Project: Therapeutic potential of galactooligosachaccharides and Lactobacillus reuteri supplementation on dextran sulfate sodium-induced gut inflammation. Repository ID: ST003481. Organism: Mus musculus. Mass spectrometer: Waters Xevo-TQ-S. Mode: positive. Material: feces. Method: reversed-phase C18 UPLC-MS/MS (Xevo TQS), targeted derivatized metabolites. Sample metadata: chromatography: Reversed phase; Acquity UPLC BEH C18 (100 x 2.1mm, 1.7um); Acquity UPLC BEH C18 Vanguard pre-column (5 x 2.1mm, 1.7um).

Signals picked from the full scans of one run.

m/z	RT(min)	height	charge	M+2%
419.100	5.89	3.6e6	-	-
389.100	5.90	1.3e8	-	-
401.100	5.92	1.2e5	-	-
401.100	6.03	9.1e3	-	-
